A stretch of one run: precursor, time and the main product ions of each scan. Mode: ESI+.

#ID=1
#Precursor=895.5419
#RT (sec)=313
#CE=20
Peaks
616.245 100%
556.225 98%
615.240 83%
555.223 76%
557.224 57%
617.243 52%
895.542 39%
584.220 27%
614.238 22%
583.217 20%
END

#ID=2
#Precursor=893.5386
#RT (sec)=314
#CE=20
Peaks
615.242 100%
555.222 97%
616.243 52%
614.236 51%
556.225 50%
893.539 41%
583.218 25%
557.225 22%
617.244 20%
584.221 13%
END

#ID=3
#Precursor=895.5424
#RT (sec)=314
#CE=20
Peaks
616.244 100%
556.226 99%
615.241 83%
555.224 74%
557.224 57%
617.244 52%
895.541 37%
584.220 27%
614.237 24%
583.218 21%
END

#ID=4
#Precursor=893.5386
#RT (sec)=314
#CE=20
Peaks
555.223 100%
615.242 99%
616.244 54%
614.236 51%
556.226 51%
893.539 42%
583.218 27%
557.226 23%
617.245 21%
584.221 15%
END

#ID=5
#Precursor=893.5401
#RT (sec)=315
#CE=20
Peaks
615.242 100%
555.222 100%
614.234 55%
616.243 53%
556.226 51%
893.539 42%
583.216 28%
557.225 25%
617.245 20%
584.219 14%
END

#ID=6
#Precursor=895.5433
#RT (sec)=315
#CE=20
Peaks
616.244 100%
556.226 98%
615.241 83%
555.223 75%
557.225 57%
617.243 53%
895.540 37%
584.219 26%
614.234 22%
583.217 19%
END

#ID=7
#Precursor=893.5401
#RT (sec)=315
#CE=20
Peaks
615.242 100%
555.223 99%
614.236 57%
616.243 53%
556.226 51%
893.539 47%
583.217 28%
617.243 22%
557.225 22%
584.220 12%
END

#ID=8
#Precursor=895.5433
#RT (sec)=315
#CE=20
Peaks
616.244 100%
556.226 95%
615.241 85%
555.225 70%
557.226 55%
617.246 51%
895.543 36%
584.224 26%
614.239 23%
583.219 20%
END

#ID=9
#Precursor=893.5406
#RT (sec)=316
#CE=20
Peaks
615.242 100%
555.223 100%
614.236 56%
556.226 51%
616.244 50%
893.542 46%
583.219 26%
557.225 23%
617.246 21%
584.220 13%
END

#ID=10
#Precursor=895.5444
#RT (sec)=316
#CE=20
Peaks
616.243 100%
556.225 97%
615.242 85%
555.223 75%
557.224 60%
617.244 51%
895.542 38%
584.220 27%
614.237 24%
583.217 16%
END

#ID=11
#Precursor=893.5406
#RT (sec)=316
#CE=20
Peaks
555.223 100%
615.242 98%
616.243 55%
614.236 53%
556.226 50%
893.540 42%
583.218 25%
557.223 24%
617.245 21%
584.221 14%
END

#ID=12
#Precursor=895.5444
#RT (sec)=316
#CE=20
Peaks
616.243 100%
556.225 92%
615.241 82%
555.223 73%
557.226 52%
617.245 48%
895.543 34%
584.220 26%
614.236 24%
583.216 19%
END

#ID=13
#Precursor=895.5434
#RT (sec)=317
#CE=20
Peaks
616.244 100%
556.226 90%
615.242 79%
555.223 71%
557.225 51%
617.243 46%
895.543 36%
584.222 26%
614.239 25%
583.216 17%
END

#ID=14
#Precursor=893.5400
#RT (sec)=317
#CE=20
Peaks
555.223 100%
615.242 95%
614.235 55%
616.243 54%
556.226 48%
893.538 46%
583.217 27%
557.225 23%
617.242 21%
584.221 15%
END

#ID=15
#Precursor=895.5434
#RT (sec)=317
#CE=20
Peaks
616.244 100%
556.227 93%
615.241 80%
555.222 69%
557.224 52%
617.245 50%
895.543 38%
584.221 24%
614.233 19%
583.216 19%
END

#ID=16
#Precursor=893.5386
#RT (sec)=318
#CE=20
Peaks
615.242 100%
555.222 90%
614.236 54%
616.244 54%
556.225 48%
893.539 43%
583.217 26%
557.225 23%
617.245 20%
584.222 14%
END

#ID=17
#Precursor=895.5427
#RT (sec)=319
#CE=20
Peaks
616.242 100%
556.227 88%
615.241 84%
555.224 69%
617.243 52%
557.224 49%
895.541 34%
584.218 25%
614.236 20%
583.221 17%
END

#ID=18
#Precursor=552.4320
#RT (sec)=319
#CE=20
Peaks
119.086 100%
105.072 48%
177.164 46%
171.114 45%
460.369 43%
133.099 43%
159.121 39%
185.132 37%
121.104 36%
107.085 36%
END

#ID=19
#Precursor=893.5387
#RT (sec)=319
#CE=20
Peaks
615.243 100%
555.223 97%
616.245 53%
556.226 46%
614.238 45%
893.540 44%
583.218 24%
557.224 21%
617.245 21%
584.219 14%
END

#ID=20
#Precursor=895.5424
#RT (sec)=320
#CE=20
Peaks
616.243 100%
556.226 92%
615.243 77%
555.224 71%
557.225 48%
617.245 41%
895.546 30%
584.219 27%
583.215 17%
558.227 15%
END

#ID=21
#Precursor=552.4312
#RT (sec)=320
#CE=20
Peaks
105.068 100%
183.112 89%
145.105 62%
171.117 60%
209.138 59%
119.083 55%
133.103 52%
147.120 50%
173.128 50%
157.101 47%
END

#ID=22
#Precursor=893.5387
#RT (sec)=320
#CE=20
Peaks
615.242 100%
555.222 98%
616.244 59%
556.225 49%
614.237 48%
893.538 48%
583.217 26%
617.240 19%
584.218 15%
557.237 11%
END

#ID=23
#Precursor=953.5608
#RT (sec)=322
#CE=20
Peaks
629.220 100%
630.226 58%
588.250 49%
631.223 41%
675.259 19%
589.262 18%
543.229 16%
615.234 13%
676.263 13%
893.547 13%
END

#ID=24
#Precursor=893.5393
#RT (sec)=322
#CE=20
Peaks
615.242 100%
555.224 86%
556.228 47%
616.244 43%
614.235 36%
893.540 28%
557.220 19%
583.199 11%
583.227 11%
584.220 10%
END

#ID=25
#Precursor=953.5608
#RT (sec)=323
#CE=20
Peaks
629.223 100%
630.224 64%
588.257 40%
631.230 29%
953.553 27%
589.255 18%
821.523 15%
675.261 14%
615.243 13%
601.242 12%
END

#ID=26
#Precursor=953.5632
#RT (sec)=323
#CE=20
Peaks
629.219 100%
630.229 71%
588.257 58%
953.560 34%
631.217 31%
615.247 26%
676.274 20%
893.516 18%
589.248 17%
675.275 15%
END

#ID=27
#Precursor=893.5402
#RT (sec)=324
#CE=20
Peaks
555.222 100%
615.250 98%
614.234 56%
556.224 47%
616.249 44%
893.542 34%
615.219 32%
583.213 22%
617.249 15%
557.229 12%
END

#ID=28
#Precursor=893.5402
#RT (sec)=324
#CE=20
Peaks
555.226 100%
614.234 62%
615.251 55%
556.223 46%
893.540 42%
615.222 37%
616.238 32%
553.226 26%
584.199 16%
557.215 12%
END

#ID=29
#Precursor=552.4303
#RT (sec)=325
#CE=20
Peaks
119.089 100%
460.365 81%
133.103 68%
185.131 66%
209.129 58%
163.137 48%
268.226 48%
173.135 45%
145.106 44%
145.085 42%
END

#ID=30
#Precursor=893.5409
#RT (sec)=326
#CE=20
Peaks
615.252 100%
555.219 78%
556.226 50%
616.242 37%
893.550 34%
614.234 26%
615.220 24%
557.222 19%
617.227 13%
583.243 10%
END

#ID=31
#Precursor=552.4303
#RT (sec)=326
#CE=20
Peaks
183.116 100%
159.118 67%
157.102 61%
169.104 61%
133.104 51%
209.133 51%
187.150 46%
145.105 46%
119.085 43%
109.099 42%
END

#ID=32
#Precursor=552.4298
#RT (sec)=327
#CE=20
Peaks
157.098 100%
209.114 99%
171.119 92%
133.101 90%
460.356 71%
159.121 66%
145.106 65%
119.086 64%
235.150 63%
121.102 62%
END

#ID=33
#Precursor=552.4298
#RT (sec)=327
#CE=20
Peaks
460.378 100%
119.084 96%
109.099 95%
133.096 93%
133.069 88%
187.143 79%
105.075 77%
143.090 74%
183.114 70%
159.120 68%
END

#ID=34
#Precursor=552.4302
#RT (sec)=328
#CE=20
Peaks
119.089 100%
121.102 99%
133.104 98%
247.123 81%
159.121 80%
157.101 78%
131.088 72%
197.136 68%
175.150 68%
147.114 67%
END

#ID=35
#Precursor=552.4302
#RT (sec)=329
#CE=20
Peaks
119.087 100%
123.120 45%
145.102 44%
147.119 40%
203.145 37%
133.105 28%
175.150 28%
197.134 28%
460.379 27%
159.111 26%
END

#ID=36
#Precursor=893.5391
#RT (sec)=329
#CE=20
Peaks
615.244 100%
614.234 99%
555.224 85%
556.226 40%
616.248 37%
557.224 23%
893.537 19%
616.220 17%
617.253 10%
481.194 5%
END

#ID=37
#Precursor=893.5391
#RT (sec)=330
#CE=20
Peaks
615.240 100%
614.235 93%
555.223 73%
616.244 53%
556.226 44%
893.538 20%
557.228 18%
617.244 12%
481.192 5%
583.220 3%
END

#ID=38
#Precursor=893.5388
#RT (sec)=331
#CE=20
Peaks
614.235 100%
615.240 92%
555.222 76%
616.241 47%
556.226 36%
557.220 18%
893.537 15%
617.244 13%
481.188 6%
482.184 3%
END

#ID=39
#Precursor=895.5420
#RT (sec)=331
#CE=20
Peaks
615.237 100%
616.241 66%
556.228 57%
614.236 52%
555.223 43%
557.227 30%
617.241 29%
895.548 12%
558.222 9%
618.242 8%
END

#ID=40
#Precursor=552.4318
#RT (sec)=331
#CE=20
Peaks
107.090 100%
173.136 69%
123.118 63%
255.195 56%
185.121 51%
121.105 48%
194.107 45%
171.117 37%
145.105 33%
187.155 30%
END

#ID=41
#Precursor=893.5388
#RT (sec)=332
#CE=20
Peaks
614.235 100%
615.240 95%
555.224 67%
616.242 48%
556.224 34%
893.538 20%
557.224 18%
617.246 11%
481.180 6%
482.188 3%
END

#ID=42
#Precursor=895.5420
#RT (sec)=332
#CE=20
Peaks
615.240 100%
616.242 79%
556.226 58%
614.234 47%
555.223 38%
557.225 34%
617.245 34%
895.537 15%
618.245 8%
558.223 8%
END

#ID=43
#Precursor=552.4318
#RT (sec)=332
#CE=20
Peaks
175.149 100%
119.089 81%
157.099 80%
147.123 79%
199.156 73%
183.117 70%
157.111 68%
233.125 66%
133.095 63%
133.109 59%
END

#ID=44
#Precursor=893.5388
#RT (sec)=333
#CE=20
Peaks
614.235 100%
615.240 93%
555.222 68%
616.241 51%
556.224 34%
893.538 17%
557.225 15%
617.240 15%
481.186 6%
482.189 3%
END

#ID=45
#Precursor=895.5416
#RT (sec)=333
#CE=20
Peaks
615.239 100%
616.241 90%
556.225 62%
614.237 51%
555.225 46%
617.242 35%
557.227 34%
895.545 13%
618.242 9%
558.227 9%
END

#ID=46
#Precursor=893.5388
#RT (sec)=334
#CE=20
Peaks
615.240 100%
614.236 97%
555.221 73%
616.240 46%
556.224 34%
893.539 24%
557.222 13%
617.243 13%
481.185 7%
482.188 3%
END

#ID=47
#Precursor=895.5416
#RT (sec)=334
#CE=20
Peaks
615.238 100%
616.241 84%
556.226 53%
614.233 51%
555.222 47%
617.241 32%
557.227 31%
895.536 15%
618.246 10%
558.223 9%
END

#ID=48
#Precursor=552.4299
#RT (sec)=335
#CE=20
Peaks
123.123 100%
113.981 95%
119.092 91%
121.100 82%
171.117 81%
109.105 77%
187.150 64%
211.147 63%
351.256 62%
157.109 59%
END

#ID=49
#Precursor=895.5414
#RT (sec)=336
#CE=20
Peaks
615.240 100%
616.243 89%
556.228 63%
614.239 54%
555.224 46%
617.243 38%
557.236 21%
895.545 18%
557.210 11%
558.223 10%
END

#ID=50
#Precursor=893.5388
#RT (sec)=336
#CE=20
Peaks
615.238 100%
614.234 97%
555.222 62%
616.240 45%
556.227 35%
893.542 18%
617.244 13%
557.224 12%
481.190 10%
482.186 3%
END

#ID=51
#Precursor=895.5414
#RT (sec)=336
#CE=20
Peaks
615.240 100%
616.242 81%
556.227 53%
555.219 43%
614.237 41%
617.247 37%
557.225 24%
557.206 8%
481.182 6%
893.548 6%
END

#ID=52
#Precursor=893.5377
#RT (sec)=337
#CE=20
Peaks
614.234 100%
615.244 85%
555.224 62%
616.244 47%
556.230 29%
893.537 20%
557.221 17%
617.253 11%
481.184 6%
482.188 4%
END

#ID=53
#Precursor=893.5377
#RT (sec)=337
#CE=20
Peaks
614.238 100%
615.241 92%
555.224 68%
616.240 53%
556.227 35%
893.549 15%
617.246 15%
557.224 12%
481.184 10%
583.212 5%
END

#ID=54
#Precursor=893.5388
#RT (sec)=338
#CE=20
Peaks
614.236 100%
615.239 84%
555.224 77%
616.238 42%
556.225 33%
893.531 21%
617.238 17%
557.221 16%
582.175 7%
557.248 4%
END

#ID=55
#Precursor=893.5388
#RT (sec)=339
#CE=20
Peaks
614.238 100%
615.243 97%
555.221 95%
556.227 45%
893.532 26%
617.242 25%
616.232 24%
616.256 24%
557.234 13%
583.204 11%
END

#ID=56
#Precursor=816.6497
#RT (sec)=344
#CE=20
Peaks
687.622 100%
688.635 46%
169.031 18%
674.625 12%
397.378 11%
184.071 10%
109.105 7%
632.543 7%
689.630 6%
397.401 6%
END

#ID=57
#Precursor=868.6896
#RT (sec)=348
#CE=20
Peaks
184.073 100%
593.271 81%
868.677 41%
533.253 38%
592.253 32%
409.383 30%
217.195 28%
410.390 15%
533.220 13%
594.263 11%
END

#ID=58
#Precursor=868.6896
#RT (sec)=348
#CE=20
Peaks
184.073 100%
593.266 62%
409.381 43%
533.240 30%
592.266 28%
533.266 20%
593.306 12%
149.132 10%
594.281 10%
191.182 10%
END

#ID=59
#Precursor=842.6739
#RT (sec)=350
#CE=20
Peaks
184.074 100%
383.367 68%
384.373 22%
825.606 9%
161.134 7%
659.600 6%
407.282 5%
147.123 4%
335.263 4%
119.085 4%
END

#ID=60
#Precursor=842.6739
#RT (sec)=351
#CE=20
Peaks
184.074 100%
383.365 51%
842.666 30%
384.376 11%
407.276 8%
659.592 6%
384.390 6%
185.077 6%
663.644 5%
180.987 4%
END

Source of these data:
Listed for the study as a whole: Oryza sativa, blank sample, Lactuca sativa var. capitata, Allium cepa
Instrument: Waters Xevo G2 Q-Tof
Sample: tissue: leaf, stem; cultivar: Star ray; growth med: soil (promix and vermiculite); organism: Lactuca sativa var. capitata
Dataset: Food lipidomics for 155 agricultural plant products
